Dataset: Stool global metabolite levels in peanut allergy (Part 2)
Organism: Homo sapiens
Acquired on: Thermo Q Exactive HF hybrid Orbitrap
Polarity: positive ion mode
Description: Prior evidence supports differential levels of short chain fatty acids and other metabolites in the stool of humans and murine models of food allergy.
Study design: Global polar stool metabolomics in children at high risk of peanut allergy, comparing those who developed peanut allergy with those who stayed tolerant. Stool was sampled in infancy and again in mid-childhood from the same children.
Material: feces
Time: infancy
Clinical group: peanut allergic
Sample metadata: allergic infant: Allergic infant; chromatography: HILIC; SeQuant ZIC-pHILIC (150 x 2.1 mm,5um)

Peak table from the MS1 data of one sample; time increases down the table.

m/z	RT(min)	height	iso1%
505.2967	5.68	1.8e5	-
312.1928	5.68	1.6e5	-
334.1988	5.68	1.3e5	-
199.1079	5.71	7.8e5	6
325.1853	5.71	3.6e5	-
367.1594	5.71	2.6e5	-
324.1943	5.71	2.5e5	-
97.0766	5.71	2.0e5	-
559.2956	5.71	1.9e5	-
255.6314	5.71	1.7e5	-
455.2477	5.73	8.2e5	-
234.1339	5.73	6.6e5	16
269.1616	5.73	4.3e5	17
242.1143	5.73	2.7e5	-
276.1085	5.73	2.0e5	-
213.1239	5.73	1.9e5	-
250.0871	5.73	1.8e5	-
191.1111	5.73	1.7e5	-
221.0954	5.73	1.6e5	-
358.1986	5.73	1.6e5	-
616.2585	5.73	1.5e5	-
425.2011	5.73	1.4e5	-
136.0760	5.73	1.3e5	-
455.2518	5.76	8.2e5	-
154.0614	5.76	6.0e5	-
181.0975	5.76	4.3e5	-
442.2355	5.76	4.0e5	-
269.1595	5.76	4.0e5	19
316.1879	5.76	3.5e5	-
215.1029	5.76	3.3e5	-
247.1280	5.76	3.2e5	-
259.1279	5.76	3.0e5	-
250.0887	5.76	2.4e5	-
505.2915	5.76	2.2e5	-
276.1067	5.76	2.1e5	-
272.1594	5.76	1.9e5	-
188.1285	5.76	1.8e5	-
385.2422	5.76	1.7e5	-
467.2105	5.76	1.5e5	-
230.1092	5.76	1.5e5	-
391.1696	5.76	1.5e5	-
72.0815	5.76	1.4e5	-
298.1390	5.76	1.4e5	-
184.1084	5.76	1.3e5	-
501.2386	5.76	1.3e5	-
377.6827	5.76	1.3e5	-
583.3337	5.76	1.2e5	-
264.6371	5.79	4.1e5	-
528.2639	5.79	2.8e5	-
231.1336	5.79	2.8e5	-
223.1085	5.79	2.5e5	-
155.0816	5.79	2.2e5	-
227.2264	5.79	2.0e5	-
374.1690	5.79	2.0e5	-
467.2161	5.79	1.7e5	-
302.1147	5.79	1.6e5	-
274.1750	5.79	1.5e5	-
510.2413	5.79	1.3e5	-
556.2620	5.79	1.3e5	-
240.1019	5.79	1.2e5	-
174.0764	5.79	1.2e5	-
222.0798	5.81	6.4e5	-
84.0448	5.81	6.0e5	-
325.1873	5.81	4.9e5	19
150.0778	5.81	4.4e5	-
224.0923	5.81	4.2e5	-
367.1625	5.81	3.6e5	-
559.3004	5.81	1.8e5	-
353.1811	5.81	1.6e5	-
230.1106	5.81	1.4e5	-
538.2426	5.81	1.3e5	-
358.2425	5.81	1.3e5	-
941.3956	5.81	1.2e5	-
316.1852	5.84	3.3e5	-
227.9189	5.84	2.9e5	-
456.2055	5.84	1.6e5	-
453.0270	5.84	1.5e5	-
85.0524	5.84	1.3e5	-
214.1187	5.87	7.6e5	13
314.1694	5.87	3.4e5	13
320.1800	5.87	2.7e5	-
197.0922	5.87	2.5e5	-
294.2532	5.87	2.1e5	19
714.3602	5.87	2.1e5	54
272.1613	5.87	1.9e5	-
456.2537	5.87	1.7e5	-
144.9825	5.87	1.7e5	-
246.1334	5.87	1.5e5	-
132.1021	5.87	1.5e5	-
503.2810	5.87	1.5e5	-
327.0202	5.87	1.3e5	-
170.0815	5.90	8.2e5	-
390.1672	5.90	6.1e5	-
286.1747	5.90	2.9e5	-
714.3540	5.90	2.6e5	-
294.1824	5.90	2.1e5	-
413.2376	5.90	1.7e5	-
210.0874	5.90	1.6e5	-
328.1388	5.90	1.4e5	-
227.1599	5.90	1.4e5	-
302.1119	5.90	1.3e5	-
243.1336	5.90	1.2e5	-
170.0925	5.90	1.2e5	-
325.1883	5.93	3.4e5	28
226.2914	5.93	3.2e5	-
264.6379	5.93	2.2e5	-
452.2163	5.93	2.0e5	-
385.2462	5.93	2.0e5	-
679.2934	5.93	1.8e5	57
217.1012	5.93	1.7e5	-
294.1560	5.93	1.2e5	-
330.1473	5.93	1.2e5	-
77.8571	5.93	1.2e5	-
128.0710	5.95	6.3e5	-
84.0439	5.95	3.6e5	-
320.1826	5.95	2.9e5	-
259.1300	5.95	2.8e5	-
230.1388	5.95	2.3e5	-
435.2525	5.95	2.3e5	-
232.1178	5.95	1.5e5	-
269.1338	5.95	1.5e5	-
667.3291	5.95	1.3e5	-
234.0973	5.95	1.3e5	-
210.1239	5.95	1.3e5	-
160.0973	5.98	4.6e5	-
314.1724	5.98	2.7e5	-
236.1036	5.98	2.2e5	-
452.2116	5.98	2.0e5	-
227.0551	5.98	1.4e5	-
134.0815	6.01	8.2e5	-
167.0567	6.01	4.0e5	-
245.1318	6.01	3.1e5	-
294.1801	6.01	2.6e5	-
226.9790	6.01	2.0e5	-
477.2076	6.01	2.0e5	-
271.1387	6.01	1.9e5	-
248.1491	6.01	1.9e5	-
236.1120	6.01	1.8e5	-
453.3712	6.01	1.7e5	-
250.1283	6.01	1.4e5	-
346.1445	6.01	1.2e5	-
84.0449	6.04	7.7e5	-
701.2740	6.04	4.0e5	42
214.0902	6.04	2.0e5	-
226.0829	6.04	1.6e5	-
294.1533	6.04	1.5e5	-
402.1873	6.04	1.5e5	-
346.1427	6.04	1.3e5	-
290.1697	6.07	4.1e5	-
445.2274	6.07	2.9e5	-
265.1488	6.07	2.2e5	-
271.1413	6.07	2.1e5	-
163.1331	6.07	2.1e5	-
227.9161	6.07	2.0e5	-
236.1840	6.07	1.8e5	-
399.1860	6.07	1.8e5	-
224.1393	6.07	1.7e5	-
226.3547	6.07	1.5e5	-
252.1180	6.07	1.5e5	-
227.8546	6.07	1.3e5	-
253.1295	6.09	7.9e5	-
415.2167	6.09	6.0e5	-
439.1803	6.09	4.1e5	-
226.2916	6.09	3.4e5	-
236.1022	6.09	2.2e5	-
246.1333	6.09	1.9e5	-
384.1781	6.09	1.8e5	-
328.1399	6.09	1.8e5	-
435.2545	6.09	1.7e5	-
224.1032	6.09	1.6e5	-
250.1286	6.09	1.5e5	-
170.0927	6.09	1.3e5	-
283.1401	6.09	1.2e5	-
214.0910	6.12	2.5e5	-
294.2547	6.12	2.4e5	-
162.0764	6.12	2.0e5	-
247.1121	6.12	1.6e5	-
226.2944	6.12	1.5e5	-
357.2396	6.12	1.4e5	-
210.1247	6.12	1.4e5	-
641.3148	6.12	1.3e5	-
290.1720	6.14	4.6e5	-
455.2061	6.14	4.5e5	-
328.1373	6.14	2.0e5	-
220.1380	6.14	1.9e5	-
90.0555	6.14	1.4e5	-
447.2145	6.14	1.2e5	-
203.1028	6.16	7.6e5	-
126.0553	6.16	4.2e5	-
243.1450	6.16	4.0e5	-
279.1346	6.16	3.9e5	-
100.0762	6.16	3.4e5	-
445.2313	6.16	3.2e5	24
114.0552	6.16	3.1e5	-
339.1676	6.16	3.0e5	-
439.1842	6.16	2.9e5	-
236.1036	6.16	2.2e5	-
382.1953	6.16	1.8e5	-
134.0274	6.16	1.8e5	-
224.1402	6.16	1.8e5	-
